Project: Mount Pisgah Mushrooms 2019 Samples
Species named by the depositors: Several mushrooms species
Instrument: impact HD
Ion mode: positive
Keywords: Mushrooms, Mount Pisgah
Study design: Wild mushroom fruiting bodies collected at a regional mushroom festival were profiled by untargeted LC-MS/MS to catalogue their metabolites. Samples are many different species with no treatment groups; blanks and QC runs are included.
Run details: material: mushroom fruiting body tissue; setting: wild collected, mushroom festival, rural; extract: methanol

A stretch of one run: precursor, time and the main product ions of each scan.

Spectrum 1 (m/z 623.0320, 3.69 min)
289.9325 (4), 329.9500 (4), 331.9437 (9), 351.9513 (7), 393.9644 (15), 413.9690 (9), 415.9657 (9), 455.9816 (16), 457.9807 (4), 475.9896 (16), 477.9852 (28), 540.0041 (79), 541.0067 (6), 558.0148 (24), 623.0305 (100)

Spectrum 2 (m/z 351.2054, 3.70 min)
76.9982 (5), 81.0049 (5), 83.0563 (6), 90.9171 (5), 95.0597 (15), 105.0421 (10), 120.0592 (8), 121.0595 (6), 150.0078 (5), 157.1213 (6), 159.0966 (9), 164.0730 (5), 178.1062 (7), 183.0953 (6), 209.0711 (5), 209.1106 (6), 219.0822 (5), 234.0974 (6), 237.1085 (7), 251.1151 (5), 281.1171 (6), 333.1958 (6), 341.1328 (6), 349.1876 (30), 351.2028 (100)

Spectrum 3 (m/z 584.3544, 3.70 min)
86.0687 (3), 104.0807 (21), 124.9741 (3), 184.0540 (100), 185.0585 (6), 229.1291 (2), 258.0947 (3), 278.1100 (4), 412.2030 (9), 497.3013 (3), 516.3067 (3), 534.3157 (4), 535.3192 (2), 552.3265 (3), 567.3475 (2), 582.3334 (3)

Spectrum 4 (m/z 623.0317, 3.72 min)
289.9313 (5), 331.9430 (9), 351.9510 (9), 352.9366 (4), 393.9635 (22), 395.9588 (4), 413.9698 (14), 415.9668 (15), 455.9836 (17), 457.9803 (6), 475.9898 (19), 477.9852 (36), 540.0038 (98), 541.0062 (10), 558.0148 (31), 623.0310 (100)

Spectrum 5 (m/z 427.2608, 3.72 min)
81.0410 (4), 83.0584 (2), 99.0520 (4), 109.0753 (3), 118.0615 (9), 119.0599 (5), 125.0726 (2), 131.0647 (2), 140.0506 (3), 152.0986 (3), 154.9876 (4), 163.0542 (3), 168.0808 (2), 170.1102 (6), 184.0542 (9), 209.0584 (3), 236.0455 (2), 237.0872 (3), 269.1207 (5), 277.2024 (2), 309.1597 (2), 312.1125 (2), 349.1599 (4), 367.1821 (3), 369.1927 (2), 385.1855 (3), 425.2444 (100), 427.2597 (95)

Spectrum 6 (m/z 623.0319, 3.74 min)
184.0541 (4), 289.9313 (6), 290.9142 (5), 331.9447 (10), 351.9505 (5), 353.9481 (4), 373.9567 (5), 393.9633 (19), 395.9595 (4), 413.9716 (12), 415.9671 (12), 455.9828 (15), 457.9813 (4), 475.9908 (19), 477.9852 (32), 540.0040 (89), 541.0048 (9), 558.0150 (28), 623.0320 (100)

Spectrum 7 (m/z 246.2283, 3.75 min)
70.0357 (1), 79.0232 (1), 81.0425 (2), 88.0476 (10), 91.0245 (2), 102.0651 (6), 103.0282 (3), 105.0423 (2), 106.0600 (10), 107.0240 (1), 109.0373 (1), 120.0559 (1), 129.0459 (1), 131.0229 (1), 137.0362 (4), 138.0033 (1), 143.0616 (1), 154.0551 (1), 168.0594 (2), 169.0643 (1), 170.0763 (1), 184.1862 (2), 202.1992 (4), 203.2005 (1), 228.2170 (20), 229.2203 (3), 244.1911 (1), 246.2274 (100)

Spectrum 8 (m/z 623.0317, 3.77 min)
125.9677 (4), 184.0538 (4), 289.9305 (6), 290.9150 (4), 331.9444 (10), 351.9515 (8), 373.9557 (5), 393.9619 (17), 413.9715 (10), 415.9671 (11), 455.9824 (17), 457.9814 (6), 475.9901 (20), 477.9854 (33), 540.0038 (90), 541.0060 (9), 558.0156 (32), 623.0316 (100)

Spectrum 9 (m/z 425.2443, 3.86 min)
79.0244 (3), 93.0411 (7), 95.0584 (4), 118.0626 (3), 121.0778 (3), 125.0723 (3), 135.0930 (3), 147.0939 (4), 158.0878 (3), 170.1070 (3), 175.0538 (3), 184.0566 (8), 195.0530 (3), 196.1194 (6), 206.1718 (6), 211.0497 (3), 248.1142 (3), 252.1837 (17), 253.1828 (6), 254.1234 (4), 269.1222 (4), 295.1394 (3), 310.1912 (10), 325.1480 (3), 333.1644 (3), 406.2872 (3), 423.2305 (29), 425.2439 (100)

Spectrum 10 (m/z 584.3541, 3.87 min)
99.0547 (4), 104.0801 (12), 116.0456 (6), 143.0045 (4), 170.1094 (5), 184.0542 (100), 185.0568 (10), 200.0711 (4), 201.0749 (6), 227.1155 (5), 258.0985 (5), 319.2171 (8), 322.1829 (3), 412.1997 (7), 428.1979 (4), 481.3063 (4), 497.3203 (6), 520.3127 (5), 522.3122 (4), 534.3242 (4), 538.3300 (18), 540.3000 (5), 549.2288 (4), 553.3350 (4), 558.0136 (9), 582.2961 (7), 582.3455 (4), 584.3503 (7)

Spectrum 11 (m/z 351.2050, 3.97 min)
86.0670 (3), 95.0587 (2), 97.0002 (2), 105.0420 (3), 107.0619 (1), 113.0332 (2), 124.9746 (2), 139.0877 (1), 147.0956 (3), 151.0471 (2), 163.0893 (2), 181.1018 (2), 193.0339 (1), 193.0798 (2), 207.0826 (18), 208.0814 (2), 209.0770 (2), 213.1132 (2), 229.0571 (1), 237.0954 (2), 255.0777 (2), 273.0909 (2), 288.1814 (1), 320.2057 (2), 349.1870 (11), 349.2217 (2), 351.2061 (100)

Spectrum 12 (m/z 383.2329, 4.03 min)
95.0412 (3), 99.0548 (3), 122.0723 (3), 138.0370 (3), 149.0748 (3), 151.0901 (4), 175.0937 (4), 184.0549 (7), 195.0981 (3), 219.1171 (4), 229.0651 (3), 257.1745 (4), 273.0896 (3), 295.0810 (4), 331.1735 (4), 333.1946 (29), 351.1501 (4), 351.2013 (4), 365.2282 (10), 381.2169 (36), 383.2324 (100)
